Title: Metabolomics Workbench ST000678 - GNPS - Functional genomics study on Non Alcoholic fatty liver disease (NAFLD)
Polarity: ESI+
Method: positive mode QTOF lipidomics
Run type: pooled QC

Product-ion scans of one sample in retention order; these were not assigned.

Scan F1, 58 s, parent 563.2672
m/z & Abund \\
59.0629 & 74 \\
251.1335 & 8 \\
284.0046 & 6 \\
285.1511 & 8 \\
335.1224 & 9 \\
365.1501 & 10 \\
503.1590 & 6 \\
503.2704 & 11 \\
503.2977 & 67 \\
527.2817 & 12 \\
528.2626 & 8 \\
545.3945 & 8 \\
563.2701 & 1000 \\

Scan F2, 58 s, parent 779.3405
m/z & Abund \\
274.2750 & 83 \\
365.1346 & 669 \\
381.1076 & 182 \\
437.1968 & 1000 \\
779.3402 & 373 \\

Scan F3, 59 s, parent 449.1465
m/z & Abund \\
133.0625 & 37 \\
260.9944 & 82 \\
337.0232 & 350 \\
351.1021 & 142 \\
367.1458 & 44 \\
381.1094 & 37 \\
391.1702 & 43 \\
393.0834 & 832 \\
431.3539 & 86 \\
449.1511 & 1000 \\

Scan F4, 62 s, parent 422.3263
m/z & Abund \\
85.0303 & 26 \\
121.1023 & 27 \\
293.0390 & 97 \\
349.0958 & 343 \\
387.2869 & 24 \\
405.1603 & 446 \\
405.2006 & 18 \\
405.2404 & 34 \\
422.3236 & 1000 \\

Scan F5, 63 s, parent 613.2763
m/z & Abund \\
301.1408 & 158 \\
335.1258 & 1000 \\
613.2817 & 189 \\

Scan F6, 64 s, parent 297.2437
m/z & Abund \\
95.0892 & 61 \\
121.0283 & 42 \\
121.0981 & 42 \\
123.1164 & 44 \\
133.0647 & 75 \\
149.0229 & 1000 \\
150.0269 & 928 \\
163.1464 & 56 \\
205.0855 & 113 \\
206.0892 & 247 \\
243.2088 & 42 \\
261.2191 & 51 \\
265.2159 & 76 \\
279.2319 & 466 \\
280.1643 & 487 \\
280.2430 & 45 \\
297.2460 & 660 \\

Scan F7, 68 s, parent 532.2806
m/z & Abund \\
104.1069 & 26 \\
162.9587 & 8 \\
233.1841 & 8 \\
381.1865 & 22 \\
473.2018 & 174 \\
515.3607 & 38 \\
530.5616 & 8 \\
532.2802 & 1000 \\

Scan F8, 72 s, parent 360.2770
m/z & Abund \\
105.0323 & 204 \\
121.1014 & 47 \\
137.1348 & 45 \\
149.1356 & 49 \\
163.0748 & 1000 \\
163.1500 & 41 \\
181.0517 & 50 \\
219.1829 & 44 \\
219.2081 & 40 \\
223.2048 & 61 \\
251.1981 & 47 \\
261.1883 & 41 \\
269.2148 & 63 \\
279.1938 & 346 \\
279.2239 & 124 \\
279.2417 & 43 \\
293.2394 & 47 \\
293.2547 & 47 \\
301.1434 & 364 \\
311.2200 & 408 \\
311.2620 & 49 \\
325.1957 & 61 \\
325.2367 & 81 \\
325.2700 & 180 \\
343.1530 & 408 \\
343.2179 & 47 \\
343.2459 & 196 \\
343.2807 & 148 \\

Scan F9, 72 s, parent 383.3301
m/z & Abund \\
59.0624 & 55 \\
81.0684 & 22 \\
133.0615 & 31 \\
219.1787 & 17 \\
231.0987 & 36 \\
239.1677 & 28 \\
249.1075 & 19 \\
295.1446 & 23 \\
301.1408 & 388 \\
309.1165 & 16 \\
322.9927 & 53 \\
347.2491 & 17 \\
347.2944 & 40 \\
365.2077 & 17 \\
365.2963 & 47 \\
366.2853 & 30 \\
366.3027 & 49 \\
383.3300 & 1000 \\

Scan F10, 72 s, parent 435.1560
m/z & Abund \\
95.0858 & 7 \\
119.0879 & 9 \\
216.9517 & 8 \\
250.1837 & 9 \\
263.2354 & 9 \\
352.2038 & 15 \\
377.1255 & 7 \\
386.2872 & 11 \\
389.3335 & 39 \\
400.2931 & 11 \\
400.3397 & 7 \\
418.2132 & 15 \\
418.2652 & 7 \\
435.1575 & 1000 \\

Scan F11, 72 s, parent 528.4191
m/z & Abund \\
315.2386 & 49 \\
319.3027 & 76 \\
333.2484 & 46 \\
349.3058 & 47 \\
349.3238 & 65 \\
351.2454 & 64 \\
386.2917 & 63 \\
387.2501 & 42 \\
387.2811 & 179 \\
405.3817 & 92 \\
439.3589 & 94 \\
457.3638 & 129 \\
475.3665 & 198 \\
475.3966 & 55 \\
493.3886 & 618 \\
511.2363 & 41 \\
511.3944 & 1000 \\
511.4342 & 99 \\

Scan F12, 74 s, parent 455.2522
m/z & Abund \\
59.0627 & 377 \\
119.0856 & 22 \\
203.1732 & 19 \\
223.1100 & 25 \\
284.1723 & 17 \\
377.3396 & 45 \\
401.3353 & 20 \\
419.3307 & 20 \\
420.3290 & 27 \\
437.3477 & 55 \\
437.3707 & 24 \\
438.3518 & 34 \\
453.7265 & 28 \\
455.2520 & 1000 \\

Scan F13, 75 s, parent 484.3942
m/z & Abund \\
88.1139 & 52 \\
184.0701 & 130 \\
185.0789 & 45 \\
186.0795 & 88 \\
277.2285 & 41 \\
279.2286 & 70 \\
293.2456 & 47 \\
319.2374 & 59 \\
371.3309 & 42 \\
385.3465 & 62 \\
389.3475 & 82 \\
395.3326 & 109 \\
403.3573 & 387 \\
413.3381 & 339 \\
421.3587 & 53 \\
421.3751 & 136 \\
431.3517 & 701 \\
449.3651 & 677 \\
466.3149 & 87 \\
467.3717 & 1000 \\
484.3918 & 559 \\

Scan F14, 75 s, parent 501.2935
m/z & Abund \\
59.0634 & 134 \\
119.0828 & 8 \\
135.1165 & 7 \\
313.2497 & 14 \\
338.2672 & 11 \\
416.3035 & 12 \\
419.1893 & 31 \\
434.3481 & 8 \\
448.3460 & 16 \\
452.3026 & 16 \\
465.3896 & 12 \\
466.3134 & 8 \\
466.3546 & 89 \\
483.3792 & 17 \\
484.3703 & 13 \\
501.2921 & 1000 \\

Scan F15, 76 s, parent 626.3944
m/z & Abund \\
184.0739 & 61 \\
550.3251 & 49 \\
568.3361 & 1000 \\
626.3903 & 155 \\

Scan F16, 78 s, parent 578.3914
m/z & Abund \\
184.0728 & 112 \\
502.3275 & 59 \\
520.3395 & 1000 \\
578.3920 & 151 \\

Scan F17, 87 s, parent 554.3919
m/z & Abund \\
184.0731 & 287 \\
478.3271 & 42 \\
496.3397 & 1000 \\
554.3908 & 189 \\

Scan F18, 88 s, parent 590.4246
m/z & Abund \\
89.0613 & 13 \\
104.1040 & 8 \\
131.0711 & 9 \\
133.0827 & 20 \\
165.0878 & 8 \\
177.1092 & 16 \\
247.2047 & 16 \\
277.2197 & 14 \\
291.2306 & 33 \\
335.2566 & 15 \\
427.3084 & 15 \\
447.2568 & 35 \\
530.3264 & 21 \\
531.2474 & 35 \\
546.3419 & 14 \\
555.4229 & 16 \\
573.3999 & 181 \\
590.4244 & 1000 \\

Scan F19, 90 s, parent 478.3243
m/z & Abund \\
306.2783 & 87 \\
337.2735 & 1000 \\
419.2539 & 66 \\
460.2809 & 406 \\

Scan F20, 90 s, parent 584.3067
m/z & Abund \\
104.1088 & 28 \\
184.0759 & 41 \\
421.2315 & 75 \\
496.3413 & 112 \\
497.3451 & 373 \\
524.3215 & 20 \\
524.3470 & 17 \\
525.2397 & 149 \\
549.4760 & 16 \\
584.3118 & 1000 \\

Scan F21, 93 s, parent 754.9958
m/z & Abund \\
184.0730 & 74 \\
459.2463 & 145 \\
478.3308 & 50 \\
496.3382 & 814 \\
518.3216 & 1000 \\
754.9924 & 441 \\

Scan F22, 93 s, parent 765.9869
m/z & Abund \\
459.2483 & 209 \\
518.3219 & 1000 \\
765.9879 & 270 \\

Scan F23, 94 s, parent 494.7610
m/z & Abund \\
104.1031 & 58 \\
163.0174 & 40 \\
184.0724 & 532 \\
187.1512 & 77 \\
430.3824 & 156 \\
440.3696 & 79 \\
458.3653 & 564 \\
459.3652 & 161 \\
459.3954 & 67 \\
476.3765 & 1000 \\
477.3595 & 82 \\
477.4026 & 165 \\
478.3137 & 165 \\
478.3360 & 206 \\

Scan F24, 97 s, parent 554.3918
m/z & Abund \\
184.0730 & 117 \\
478.3286 & 76 \\
496.3397 & 1000 \\
554.3926 & 133 \\

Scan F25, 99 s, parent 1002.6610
m/z & Abund \\
496.3395 & 96 \\
518.3198 & 62 \\
991.6716 & 372 \\
992.6810 & 19 \\
1002.6559 & 1000 \\

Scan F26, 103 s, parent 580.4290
m/z & Abund \\
184.0728 & 106 \\
504.3416 & 61 \\
522.3550 & 1000 \\

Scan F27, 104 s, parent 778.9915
m/z & Abund \\
104.1076 & 52 \\
459.2480 & 327 \\
485.2681 & 134 \\
518.3234 & 1000 \\
544.3398 & 682 \\
545.3304 & 105 \\
719.3121 & 150 \\

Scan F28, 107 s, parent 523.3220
m/z & Abund \\
104.1076 & 221 \\
105.1107 & 60 \\
124.9998 & 55 \\
184.0734 & 1000 \\
185.0761 & 303 \\
340.2933 & 61 \\
505.3486 & 675 \\
521.6949 & 58 \\

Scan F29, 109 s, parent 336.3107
m/z & Abund \\
89.0601 & 200 \\
133.0849 & 105 \\
151.0961 & 1000 \\
319.2885 & 554 \\
336.3157 & 600 \\

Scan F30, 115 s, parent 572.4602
m/z & Abund \\
89.0611 & 21 \\
90.0615 & 11 \\
104.1064 & 12 \\
133.0851 & 37 \\
134.0909 & 19 \\
177.1106 & 28 \\
178.1201 & 6 \\
184.0722 & 38 \\
221.1396 & 13 \\
245.2256 & 6 \\
267.1765 & 7 \\
285.1829 & 18 \\
317.2670 & 12 \\
355.2233 & 15 \\
371.2271 & 47 \\
372.2289 & 125 \\
373.2352 & 135 \\
512.2729 & 10 \\
513.2701 & 24 \\
513.2964 & 24 \\
514.3689 & 16 \\
537.4158 & 31 \\
554.3497 & 17 \\
554.3901 & 33 \\
555.2999 & 6 \\
555.4423 & 60 \\
572.4643 & 1000 \\
